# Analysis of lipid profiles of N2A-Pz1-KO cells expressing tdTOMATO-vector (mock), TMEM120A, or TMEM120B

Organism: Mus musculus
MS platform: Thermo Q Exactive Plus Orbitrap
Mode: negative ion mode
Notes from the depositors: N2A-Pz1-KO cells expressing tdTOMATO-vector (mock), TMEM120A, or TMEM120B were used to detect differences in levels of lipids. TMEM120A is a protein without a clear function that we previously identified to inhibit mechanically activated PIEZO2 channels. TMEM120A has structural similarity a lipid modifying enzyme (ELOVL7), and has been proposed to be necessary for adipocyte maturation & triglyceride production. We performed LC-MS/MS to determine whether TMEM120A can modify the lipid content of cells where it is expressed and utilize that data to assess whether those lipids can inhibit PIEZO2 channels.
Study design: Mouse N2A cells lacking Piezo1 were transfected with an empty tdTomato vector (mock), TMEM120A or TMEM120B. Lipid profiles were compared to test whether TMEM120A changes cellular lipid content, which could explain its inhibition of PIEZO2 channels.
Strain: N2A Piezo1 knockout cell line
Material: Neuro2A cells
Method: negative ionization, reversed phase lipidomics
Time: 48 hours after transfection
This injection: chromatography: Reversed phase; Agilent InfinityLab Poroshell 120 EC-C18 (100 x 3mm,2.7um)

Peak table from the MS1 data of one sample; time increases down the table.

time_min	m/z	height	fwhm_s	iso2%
13.63	1626.161	1.3e5	7	-
13.63	479.323	1.1e5	11	-
13.65	1524.100	3.8e5	9	-
13.65	511.484	2.1e5	8	-
13.65	1124.923	2.0e5	6	-
13.65	556.514	1.9e5	9	-
13.65	1586.172	1.6e5	4	-
13.65	1474.084	1.6e5	7	-
13.66	1602.164	4.3e5	8	-
13.66	1612.207	4.2e5	7	58
13.66	1576.150	4.0e5	10	-
13.66	786.613	3.9e5	12	-
13.66	952.267	3.4e5	6	-
13.66	1523.041	2.5e5	5	-
13.66	1523.541	1.8e5	7	-
13.66	223.028	1.6e5	9	-
13.66	1550.191	1.3e5	4	-
13.67	818.626	6.5e5	11	-
13.67	818.544	3.7e5	7	-
13.67	819.632	3.3e5	5	-
13.67	828.605	3.1e5	5	-
13.67	1660.175	2.9e5	9	65
13.67	960.657	2.3e5	8	-
13.67	1164.756	2.3e5	13	-
13.67	471.367	1.8e5	7	-
13.67	730.530	1.8e5	6	-
13.69	880.658	6.6e5	11	-
13.69	961.665	3.9e5	6	-
13.69	1562.171	3.8e5	14	-
13.69	204.902	1.3e5	8	-
13.69	834.303	1.3e5	7	-
13.69	974.169	1.1e5	5	-
13.70	1174.766	6.0e5	14	-
13.70	764.583	4.4e5	13	-
13.70	902.857	2.8e5	6	-
13.70	204.651	2.4e5	12	-
13.70	1302.036	2.4e5	7	-
13.70	1357.105	2.3e5	7	-
13.70	250.976	2.2e5	15	-
13.70	876.842	1.5e5	3	-
